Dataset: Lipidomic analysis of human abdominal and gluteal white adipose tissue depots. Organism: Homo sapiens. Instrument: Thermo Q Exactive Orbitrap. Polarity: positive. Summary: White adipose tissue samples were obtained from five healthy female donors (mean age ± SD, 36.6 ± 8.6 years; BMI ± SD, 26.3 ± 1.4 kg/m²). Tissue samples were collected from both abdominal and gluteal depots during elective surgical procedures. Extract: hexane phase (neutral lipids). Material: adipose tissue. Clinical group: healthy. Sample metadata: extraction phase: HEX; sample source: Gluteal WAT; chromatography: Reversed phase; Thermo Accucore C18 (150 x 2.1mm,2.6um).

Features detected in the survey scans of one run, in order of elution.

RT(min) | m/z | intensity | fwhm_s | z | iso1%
8.10 | 355.0707 | 6.4e4 | 11 | - | -
8.10 | 363.2290 | 6.1e4 | 43 | - | -
8.10 | 369.2643 | 5.9e4 | 40 | - | -
8.14 | 475.3800 | 2.2e5 | 37 | - | -
8.14 | 445.3363 | 1.5e5 | 13 | - | -
8.14 | 371.1022 | 1.1e5 | 29 | - | -
8.14 | 374.0640 | 6.7e4 | 96 | - | -
8.14 | 544.4241 | 5.8e4 | 40 | - | -
8.18 | 467.3181 | 4.2e5 | 13 | 1 | 27
8.18 | 351.1002 | 2.0e5 | 117 | - | -
8.18 | 513.3370 | 6.5e4 | 24 | - | -
8.18 | 409.2728 | 5.7e4 | 64 | - | -
8.18 | 306.2434 | 5.7e4 | 19 | - | -
8.23 | 616.4607 | 6.8e4 | 24 | - | -
8.23 | 443.8334 | 6.2e4 | 16 | - | -
8.23 | 417.3469 | 6.1e4 | 32 | - | -
8.23 | 513.4203 | 5.9e4 | 27 | - | -
8.23 | 314.2780 | 5.7e4 | 27 | - | -
8.23 | 481.2858 | 5.7e4 | 27 | - | -
8.27 | 497.3619 | 3.0e5 | 32 | 1 | 31
8.27 | 447.3842 | 1.9e5 | 11 | - | -
8.27 | 476.3825 | 6.7e4 | 13 | - | -
8.32 | 446.8893 | 5.5e4 | 32 | - | -
8.36 | 576.4674 | 4.3e5 | 21 | 1 | 37
8.36 | 569.3655 | 2.5e5 | 21 | 1 | 34
8.41 | 450.3479 | 8.7e5 | 11 | 1 | 31
8.41 | 428.3659 | 5.1e5 | 13 | - | -
8.41 | 569.3868 | 3.6e5 | 19 | 1 | 31
8.41 | 564.4310 | 3.2e5 | 19 | 1 | 29
8.41 | 427.3585 | 3.1e5 | 16 | - | -
8.41 | 466.3225 | 1.5e5 | 11 | - | -
8.41 | 585.3603 | 1.1e5 | 13 | - | -
8.41 | 726.0244 | 6.6e4 | 19 | - | -
8.41 | 315.2731 | 5.4e4 | 21 | - | -
8.45 | 933.7776 | 9.5e5 | 11 | 1 | 66
8.45 | 978.8357 | 2.6e5 | 11 | 1 | 63
8.45 | 1192.8069 | 1.9e5 | 16 | - | -
8.45 | 592.4620 | 9.0e4 | 13 | - | -
8.45 | 315.2540 | 5.9e4 | 40 | - | -
8.54 | 395.3320 | 5.9e5 | 13 | - | -
8.54 | 369.2643 | 6.0e4 | 54 | - | -
8.58 | 494.5675 | 1.7e5 | 29 | 1 | 40
8.58 | 337.2359 | 7.4e4 | 101 | - | -
8.63 | 1199.7769 | 4.0e5 | 8 | - | -
8.63 | 747.5362 | 6.6e4 | 72 | - | -
8.63 | 373.9008 | 6.1e4 | 62 | - | -
8.63 | 638.4741 | 5.9e4 | 19 | - | -
8.63 | 499.0805 | 5.7e4 | 11 | - | -
8.63 | 259.1912 | 5.7e4 | 40 | - | -
8.67 | 698.5006 | 1.0e5 | 11 | - | -
8.67 | 919.8172 | 6.7e4 | 62 | - | -
8.67 | 904.7650 | 5.8e4 | 21 | - | -
8.67 | 429.1234 | 5.6e4 | 19 | - | -
8.67 | 378.9016 | 5.2e4 | 16 | - | -
8.72 | 272.2227 | 5.1e4 | 21 | - | -
8.76 | 409.3114 | 3.4e5 | 11 | - | -
8.81 | 422.3430 | 3.2e5 | 8 | - | -
8.81 | 265.2169 | 9.8e4 | 410 | - | -
8.81 | 511.3782 | 8.7e4 | 24 | - | -
8.81 | 317.1158 | 7.9e4 | 104 | - | -
8.81 | 495.8354 | 5.4e4 | 43 | - | -
8.85 | 644.4938 | 5.9e4 | 30 | - | -
8.90 | 416.3651 | 1.0e6 | 13 | 1 | 29
8.90 | 454.3219 | 2.5e5 | 11 | - | -
8.90 | 505.3533 | 8.3e4 | 149 | - | -
8.90 | 344.2439 | 5.9e4 | 27 | - | -
8.90 | 615.4890 | 5.7e4 | 35 | - | -
8.90 | 412.8544 | 5.0e4 | 13 | - | -
8.94 | 438.3482 | 1.2e6 | 13 | 1 | 32
8.94 | 469.3668 | 5.4e5 | 14 | 1 | 35
8.94 | 433.3684 | 1.1e5 | 14 | - | -
8.94 | 888.7667 | 6.9e4 | 64 | - | -
8.94 | 585.5303 | 5.2e4 | 27 | - | -
8.99 | 336.1295 | 1.0e5 | 155 | - | -
8.99 | 385.1549 | 6.2e4 | 38 | - | -
8.99 | 554.4185 | 6.1e4 | 43 | - | -
8.99 | 475.3109 | 5.9e4 | 24 | - | -
8.99 | 443.8336 | 5.7e4 | 54 | - | -
8.99 | 261.0931 | 5.2e4 | 19 | - | -
9.03 | 383.3319 | 1.7e5 | 13 | - | -
9.03 | 453.8627 | 8.2e4 | 242 | - | -
9.03 | 726.0241 | 7.5e4 | 69 | - | -
9.03 | 454.8668 | 6.9e4 | 64 | - | -
9.03 | 768.7067 | 6.0e4 | 91 | - | -
9.03 | 481.2855 | 5.7e4 | 30 | - | -
9.08 | 924.2725 | 5.7e5 | 11 | 1 | 91
9.08 | 607.3930 | 3.1e5 | 8 | - | -
9.08 | 306.2434 | 5.9e4 | 43 | - | -
9.12 | 491.3764 | 7.6e4 | 120 | - | -
9.12 | 449.3614 | 6.6e4 | 16 | - | -
9.17 | 586.4395 | 3.5e5 | 11 | - | -
9.17 | 546.4025 | 5.6e4 | 13 | - | -
9.17 | 302.2334 | 5.4e4 | 30 | - | -
9.21 | 308.2804 | 8.1e4 | 216 | - | -
9.21 | 458.3492 | 6.3e4 | 27 | - | -
9.25 | 640.5890 | 2.8e5 | 27 | 1 | 40
9.25 | 417.3471 | 6.3e4 | 54 | - | -
9.30 | 383.3164 | 2.7e5 | 21 | - | -
9.30 | 601.4423 | 6.6e4 | 54 | - | -
9.30 | 287.2420 | 6.5e4 | 64 | - | -
9.30 | 513.3893 | 6.4e4 | 19 | - | -
9.34 | 355.2850 | 8.3e5 | 27 | 1 | 20
9.34 | 547.4011 | 8.3e5 | 13 | 1 | 36
9.34 | 569.3829 | 7.0e5 | 11 | - | -
9.34 | 647.4240 | 6.9e5 | 11 | 1 | 45
9.34 | 738.5239 | 4.9e5 | 11 | - | -
9.34 | 710.4925 | 3.1e5 | 11 | - | -
9.34 | 592.4589 | 2.5e5 | 11 | - | -
9.34 | 866.7799 | 9.3e4 | 277 | - | -
9.34 | 904.7645 | 6.2e4 | 21 | - | -
9.39 | 558.4743 | 2.7e5 | 21 | 1 | 35
9.39 | 586.5058 | 1.1e5 | 16 | - | -
9.39 | 797.7438 | 9.6e4 | 280 | - | -
9.39 | 371.1023 | 7.4e4 | 16 | - | -
9.39 | 454.2943 | 6.5e4 | 59 | - | -
9.39 | 439.8730 | 6.2e4 | 74 | - | -
9.39 | 514.8783 | 6.2e4 | 139 | - | -
9.39 | 261.2221 | 5.8e4 | 32 | - | -
9.39 | 768.6377 | 5.8e4 | 29 | - | -
9.43 | 554.4796 | 2.8e5 | 16 | - | -
9.43 | 559.4352 | 2.2e5 | 19 | - | -
9.43 | 362.2911 | 6.9e4 | 160 | - | -
9.43 | 668.5472 | 5.3e4 | 16 | - | -
9.48 | 536.1672 | 1.2e6 | 16 | 1 | 47
9.48 | 485.3617 | 3.7e5 | 21 | 1 | 33
9.48 | 501.3357 | 1.6e5 | 13 | 1 | 47
9.48 | 782.6519 | 8.6e4 | 16 | - | -
9.48 | 363.2291 | 7.4e4 | 45 | - | -
9.48 | 513.4200 | 7.0e4 | 61 | - | -
9.48 | 494.8311 | 6.5e4 | 37 | - | -
9.48 | 256.9627 | 5.7e4 | 40 | - | -
9.48 | 532.8834 | 5.4e4 | 24 | - | -
9.52 | 468.3379 | 1.6e6 | 13 | 1 | 32
9.52 | 493.3905 | 3.3e5 | 16 | 1 | 37
9.52 | 580.4955 | 3.0e5 | 8 | - | -
9.52 | 950.8047 | 1.0e5 | 32 | - | -
9.52 | 503.4122 | 1.0e5 | 35 | - | -
9.52 | 746.5659 | 8.1e4 | 147 | - | -
9.52 | 251.0009 | 7.9e4 | 189 | - | -
9.52 | 655.5726 | 7.7e4 | 237 | - | -
9.52 | 337.2745 | 6.2e4 | 11 | - | -
9.56 | 607.3928 | 7.7e5 | 11 | - | -
9.56 | 624.4195 | 4.2e5 | 11 | - | -
9.56 | 652.4508 | 4.1e5 | 11 | - | -
9.56 | 629.3748 | 2.8e5 | 11 | - | -
9.56 | 432.3332 | 8.0e4 | 178 | - | -
9.56 | 376.2708 | 7.2e4 | 40 | - | -
9.56 | 325.2016 | 5.9e4 | 27 | - | -
9.61 | 416.3748 | 1.7e5 | 91 | - | -
9.61 | 328.3583 | 7.4e4 | 173 | - | -
9.61 | 272.2227 | 6.7e4 | 48 | - | -
9.65 | 460.3352 | 4.9e5 | 11 | - | -
9.65 | 598.5070 | 5.7e4 | 13 | - | -
9.70 | 624.5218 | 1.3e5 | 11 | - | -
9.70 | 652.5534 | 7.5e4 | 168 | - | -
9.70 | 441.8886 | 6.4e4 | 43 | - | -
9.70 | 686.4977 | 6.1e4 | 40 | - | -
9.70 | 314.2779 | 5.7e4 | 21 | - | -
9.74 | 438.3500 | 7.0e4 | 21 | - | -
9.74 | 505.8927 | 6.5e4 | 32 | - | -
9.74 | 328.3218 | 6.4e4 | 48 | - | -
9.79 | 539.4090 | 2.8e5 | 32 | 1 | 39
9.79 | 562.4847 | 9.8e4 | 35 | - | -
9.79 | 481.2854 | 6.0e4 | 29 | - | -
9.83 | 536.5057 | 1.8e5 | 11 | - | -
9.83 | 396.9079 | 9.0e4 | 168 | - | -
9.83 | 495.8354 | 6.3e4 | 37 | - | -
9.87 | 606.5112 | 2.1e5 | 11 | - | -
9.87 | 385.1550 | 7.9e4 | 51 | - | -
9.87 | 585.4511 | 7.4e4 | 11 | - | -
9.87 | 644.4945 | 6.3e4 | 50 | - | -
9.87 | 443.8335 | 6.0e4 | 37 | - | -
9.87 | 450.3595 | 5.5e4 | 24 | - | -
9.92 | 613.4249 | 2.0e5 | 11 | - | -
9.92 | 758.5718 | 8.4e4 | 19 | - | -
9.96 | 522.5990 | 2.5e5 | 35 | 1 | 40
9.96 | 647.4245 | 1.5e5 | 21 | - | -
9.96 | 664.4541 | 9.4e4 | 19 | - | -
9.96 | 601.4432 | 8.7e4 | 45 | - | -
9.96 | 596.4893 | 8.4e4 | 13 | - | -
9.96 | 412.8544 | 7.0e4 | 51 | - | -
9.96 | 765.6453 | 5.4e4 | 32 | - | -
10.01 | 277.1290 | 1.2e5 | 405 | - | -
10.01 | 558.4732 | 8.8e4 | 13 | - | -
10.01 | 378.9015 | 5.9e4 | 19 | - | -
10.05 | 998.2915 | 4.4e5 | 11 | 1 | 97
10.05 | 552.4335 | 1.2e5 | 19 | - | -
10.05 | 888.7668 | 6.4e4 | 58 | - | -
10.05 | 417.3470 | 6.3e4 | 35 | - | -
10.10 | 270.2799 | 8.9e4 | 197 | - | -
10.14 | 519.4403 | 1.8e5 | 43 | 1 | 40
10.19 | 301.1418 | 6.9e5 | 61 | 1 | 18
10.19 | 393.2995 | 4.7e5 | 59 | - | -
10.19 | 396.3683 | 1.0e5 | 386 | - | -
10.19 | 317.1158 | 8.0e4 | 35 | - | -
10.19 | 598.4456 | 6.2e4 | 37 | - | -
10.23 | 335.1262 | 5.7e5 | 61 | 1 | 20
10.23 | 509.5059 | 4.5e5 | 16 | 1 | 37
10.23 | 531.4874 | 2.3e5 | 11 | - | -
10.23 | 469.3300 | 1.7e5 | 56 | - | -
10.23 | 554.4288 | 1.3e5 | 27 | - | -
10.23 | 573.8513 | 1.1e5 | 274 | - | -
10.23 | 483.3795 | 7.7e4 | 37 | - | -
10.23 | 454.2940 | 6.0e4 | 21 | - | -
10.27 | 521.3197 | 6.3e5 | 13 | 1 | 32
10.27 | 623.4545 | 7.7e4 | 107 | - | -
10.27 | 349.0610 | 7.7e4 | 40 | - | -
10.27 | 281.2119 | 7.2e4 | 53 | - | -
10.32 | 505.8650 | 1.4e5 | 274 | - | -
10.32 | 624.8489 | 9.9e4 | 189 | - | -
10.32 | 259.1332 | 9.5e4 | 56 | - | -
10.32 | 272.9452 | 8.3e4 | 186 | - | -
10.32 | 411.1202 | 7.1e4 | 152 | - | -
10.36 | 531.4424 | 6.4e5 | 19 | 1 | 38
10.36 | 686.5575 | 1.4e5 | 24 | - | -
10.36 | 415.1068 | 1.1e5 | 330 | - | -
10.36 | 862.7525 | 9.8e4 | 271 | - | -
10.36 | 257.1906 | 8.8e4 | 120 | - | -
10.36 | 429.1234 | 8.3e4 | 27 | - | -
10.36 | 906.7775 | 8.3e4 | 234 | - | -
10.36 | 904.7656 | 6.2e4 | 29 | - | -
10.41 | 518.4584 | 1.0e6 | 19 | 1 | 39
10.41 | 473.4003 | 9.6e5 | 16 | 1 | 33
10.41 | 357.1479 | 9.2e5 | 21 | 1 | 18
10.41 | 371.1637 | 7.3e5 | 19 | 1 | 20
10.41 | 672.5440 | 3.8e5 | 16 | 1 | 46
10.41 | 343.1323 | 3.6e5 | 21 | - | -
10.41 | 524.5055 | 3.3e5 | 11 | - | -
10.41 | 385.1793 | 3.2e5 | 19 | - | -
10.41 | 580.4956 | 2.9e5 | 11 | - | -
10.41 | 546.4887 | 2.4e5 | 11 | - | -
10.41 | 517.4618 | 2.2e5 | 11 | - | -
10.41 | 299.1110 | 1.7e5 | 61 | - | -
10.41 | 585.4509 | 1.6e5 | 13 | - | -
10.41 | 528.5003 | 1.4e5 | 13 | - | -
10.41 | 442.1261 | 1.4e5 | 88 | - | -
10.41 | 266.1735 | 1.3e5 | 19 | - | -
10.41 | 511.3565 | 1.2e5 | 16 | - | -
10.41 | 950.8053 | 1.2e5 | 11 | - | -
10.41 | 477.0981 | 1.2e5 | 19 | - | -
10.41 | 365.2786 | 1.2e5 | 13 | - | -
10.41 | 736.6106 | 1.1e5 | 45 | - | -
10.41 | 556.5315 | 1.1e5 | 11 | - | -
10.41 | 544.4226 | 1.1e5 | 61 | - | -
10.41 | 493.1236 | 1.1e5 | 274 | - | -
10.41 | 696.5793 | 1.0e5 | 277 | - | -
10.41 | 668.5479 | 1.0e5 | 51 | - | -
10.41 | 656.5494 | 9.2e4 | 13 | - | -
10.41 | 955.7601 | 8.9e4 | 13 | - | -
10.41 | 456.1420 | 8.9e4 | 232 | - | -
10.41 | 504.8611 | 8.4e4 | 168 | - | -
10.41 | 514.4850 | 8.0e4 | 37 | - | -
10.41 | 540.4280 | 8.0e4 | 11 | - | -
10.41 | 674.4131 | 7.6e4 | 128 | - | -
10.45 | 780.6366 | 4.5e5 | 21 | 1 | 57
10.45 | 632.5287 | 3.8e5 | 11 | - | -
10.45 | 662.5024 | 2.8e5 | 13 | - | -
10.45 | 513.3722 | 2.3e5 | 11 | - | -
10.45 | 642.5325 | 1.8e5 | 24 | - | -
10.45 | 606.5112 | 1.6e5 | 11 | - | -
10.45 | 511.4739 | 1.5e5 | 43 | - | -
10.45 | 643.5344 | 1.4e5 | 13 | - | -
10.45 | 270.9784 | 1.2e5 | 288 | - | -
10.45 | 497.4583 | 1.1e5 | 37 | - | -
10.45 | 477.3934 | 1.1e5 | 13 | - | -
10.45 | 881.7604 | 1.0e5 | 53 | - | -
10.45 | 546.4647 | 8.9e4 | 13 | - | -
10.45 | 659.2889 | 8.1e4 | 16 | - | -
10.45 | 907.7791 | 7.7e4 | 125 | - | -
10.45 | 546.8331 | 7.5e4 | 24 | - | -
10.45 | 446.8892 | 6.3e4 | 51 | - | -
10.45 | 342.8696 | 6.0e4 | 40 | - | -
10.50 | 774.2539 | 1.2e6 | 13 | - | -
10.50 | 775.2544 | 9.6e5 | 13 | 1 | 73
10.50 | 576.4986 | 2.8e5 | 11 | - | -
10.50 | 533.4558 | 2.1e5 | 19 | - | -
10.50 | 427.8477 | 8.0e4 | 226 | - | -
10.50 | 641.8394 | 7.9e4 | 176 | - | -
10.54 | 561.4504 | 1.2e6 | 11 | 1 | 39
10.54 | 556.4944 | 1.0e6 | 13 | 1 | 34
10.54 | 577.4447 | 9.8e5 | 11 | 1 | 34
10.54 | 593.4184 | 2.1e5 | 19 | - | -
10.54 | 754.6203 | 2.0e5 | 21 | 1 | 60
10.54 | 370.2959 | 1.1e5 | 285 | - | -
10.58 | 447.3845 | 3.4e5 | 168 | 1 | 32
10.58 | 880.8258 | 1.1e5 | 51 | - | -
10.58 | 722.5946 | 1.1e5 | 96 | - | -
10.58 | 280.2359 | 1.0e5 | 752 | - | -
10.58 | 490.3762 | 1.0e5 | 275 | - | -
10.63 | 607.3920 | 1.4e6 | 11 | 1 | 43
10.63 | 722.5306 | 1.2e6 | 21 | - | -
10.63 | 721.5082 | 8.0e5 | 16 | - | -
10.63 | 745.4926 | 7.8e5 | 16 | 1 | 57
10.63 | 706.4950 | 7.0e5 | 13 | 1 | 45
10.63 | 821.4105 | 6.3e5 | 13 | - | -
10.63 | 770.4158 | 4.9e5 | 13 | - | -
10.63 | 743.3926 | 4.9e5 | 8 | - | -
10.63 | 835.5246 | 4.6e5 | 19 | 1 | 57
10.63 | 780.5346 | 4.2e5 | 13 | 1 | 48
10.63 | 563.4680 | 4.1e5 | 11 | 1 | 34
10.63 | 1075.7126 | 3.9e5 | 19 | 1 | 68
10.63 | 792.6059 | 3.4e5 | 13 | - | -
10.63 | 648.4294 | 3.0e5 | 8 | - | -
10.63 | 1045.6512 | 2.7e5 | 19 | 1 | 63
10.63 | 668.6201 | 2.3e5 | 16 | - | -
10.63 | 383.3161 | 2.0e5 | 16 | - | -
10.63 | 571.4620 | 1.5e5 | 155 | - | -
10.63 | 825.7752 | 1.4e5 | 83 | - | -
10.63 | 417.8038 | 1.4e5 | 56 | - | -
10.63 | 469.3941 | 1.2e5 | 128 | - | -
10.63 | 528.4271 | 1.2e5 | 24 | - | -
10.67 | 680.5292 | 1.3e6 | 13 | - | -
10.67 | 752.5386 | 1.2e6 | 19 | 1 | 57
10.67 | 731.4921 | 9.1e5 | 16 | 1 | 74
10.67 | 680.5595 | 5.9e5 | 16 | - | -
10.67 | 708.5767 | 5.0e5 | 16 | 1 | 39
10.67 | 722.5015 | 3.6e5 | 21 | - | -
10.67 | 750.5226 | 2.5e5 | 16 | 1 | 67
10.67 | 670.4115 | 1.8e5 | 16 | - | -
10.67 | 505.3543 | 1.3e5 | 32 | - | -
10.67 | 377.3273 | 1.1e5 | 437 | - | -
10.67 | 500.3961 | 9.6e4 | 450 | - | -
10.67 | 253.1803 | 8.1e4 | 30 | - | -
10.72 | 708.4472 | 3.5e5 | 19 | - | -
10.72 | 751.5549 | 1.5e5 | 19 | - | -
10.72 | 439.8172 | 1.3e5 | 123 | - | -
10.72 | 782.6489 | 1.1e5 | 21 | - | -
10.76 | 564.5002 | 9.5e5 | 11 | - | -
10.76 | 547.4734 | 7.5e5 | 13 | 1 | 36
10.76 | 283.2273 | 1.2e5 | 256 | - | -
10.76 | 642.5330 | 1.1e5 | 78 | - | -
10.76 | 490.8710 | 7.6e4 | 72 | - | -
10.81 | 582.5104 | 1.5e6 | 27 | 1 | 41
10.81 | 613.4818 | 9.8e5 | 16 | 1 | 62
10.81 | 587.4662 | 8.5e5 | 14 | 1 | 45
10.81 | 603.4393 | 1.8e5 | 11 | - | -
10.81 | 337.2743 | 1.5e5 | 24 | - | -
10.81 | 268.1995 | 8.0e4 | 22 | - | -
10.81 | 341.2694 | 7.6e4 | 70 | - | -
10.81 | 454.8666 | 7.0e4 | 40 | - | -
10.81 | 363.3112 | 7.0e4 | 30 | - | -
10.85 | 629.4568 | 2.7e5 | 14 | 1 | 43
10.85 | 656.5490 | 1.3e5 | 67 | - | -
10.85 | 306.8525 | 1.0e5 | 152 | - | -
10.85 | 305.9130 | 7.0e4 | 64 | - | -
10.85 | 916.7979 | 6.5e4 | 19 | - | -
10.90 | 522.5259 | 3.2e5 | 11 | - | -
10.90 | 300.8961 | 2.2e5 | 764 | - | -
10.90 | 533.4556 | 1.7e5 | 16 | - | -
10.90 | 307.8575 | 1.0e5 | 75 | - | -
10.90 | 432.2817 | 9.6e4 | 272 | - | -
10.90 | 786.6021 | 7.4e4 | 16 | - | -
10.94 | 571.9324 | 1.2e5 | 246 | - | -
10.94 | 442.1261 | 9.3e4 | 267 | - | -
10.94 | 385.8740 | 9.3e4 | 70 | - | -
10.94 | 766.6935 | 7.9e4 | 112 | - | -
10.94 | 518.4586 | 7.3e4 | 32 | - | -
10.94 | 623.4537 | 7.0e4 | 14 | - | -
10.94 | 768.6355 | 6.5e4 | 16 | - | -
10.94 | 456.1417 | 6.4e4 | 22 | - | -
10.99 | 598.5061 | 4.7e5 | 14 | 1 | 35
10.99 | 550.2191 | 4.4e5 | 14 | 1 | 49
10.99 | 1073.3115 | 3.7e5 | 11 | 1 | 83
10.99 | 1072.3106 | 3.0e5 | 11 | - | -
10.99 | 603.4613 | 2.8e5 | 14 | - | -
10.99 | 504.8617 | 7.7e4 | 56 | - | -
10.99 | 491.3761 | 6.2e4 | 40 | - | -
11.04 | 634.5423 | 1.3e6 | 24 | 1 | 43
11.04 | 344.2287 | 1.4e5 | 388 | - | -
11.04 | 340.3946 | 8.6e4 | 152 | - | -
11.04 | 363.2941 | 6.3e4 | 24 | - | -
11.08 | 639.4977 | 6.4e5 | 24 | 1 | 42
11.08 | 368.8837 | 1.6e5 | 680 | - | -
11.08 | 655.4721 | 1.4e5 | 19 | - | -
11.08 | 574.4882 | 1.0e5 | 11 | - | -
11.08 | 358.8548 | 9.7e4 | 158 | - | -
11.08 | 279.1808 | 7.8e4 | 400 | - | -
11.08 | 888.7665 | 7.6e4 | 24 | - | -
11.08 | 429.2615 | 6.1e4 | 53 | - | -
11.12 | 546.4563 | 4.2e5 | 13 | - | -
11.12 | 540.3938 | 1.9e5 | 13 | - | -
11.12 | 535.4393 | 1.1e5 | 11 | - | -
11.12 | 760.5853 | 8.4e4 | 19 | - | -
11.12 | 334.8764 | 7.4e4 | 75 | - | -
11.21 | 538.5209 | 6.6e5 | 13 | 1 | 37
11.21 | 560.5028 | 5.6e5 | 11 | - | -
11.21 | 520.5105 | 2.4e5 | 11 | - | -
11.21 | 551.4264 | 1.3e5 | 11 | - | -
11.21 | 734.5707 | 9.2e4 | 13 | - | -
11.21 | 704.0111 | 8.7e4 | 64 | - | -
11.21 | 400.1826 | 7.2e4 | 69 | - | -
11.21 | 682.5636 | 7.2e4 | 46 | - | -
11.26 | 710.5944 | 1.8e5 | 152 | - | -
11.26 | 372.1369 | 1.1e5 | 251 | - | -
11.26 | 372.0669 | 6.7e4 | 75 | - | -
11.26 | 257.1373 | 6.6e4 | 117 | - | -
11.30 | 613.4821 | 4.4e5 | 13 | - | -
11.30 | 433.4055 | 3.0e5 | 11 | - | -
11.30 | 624.5219 | 3.0e5 | 27 | 1 | 42
11.30 | 609.5305 | 2.9e5 | 13 | - | -
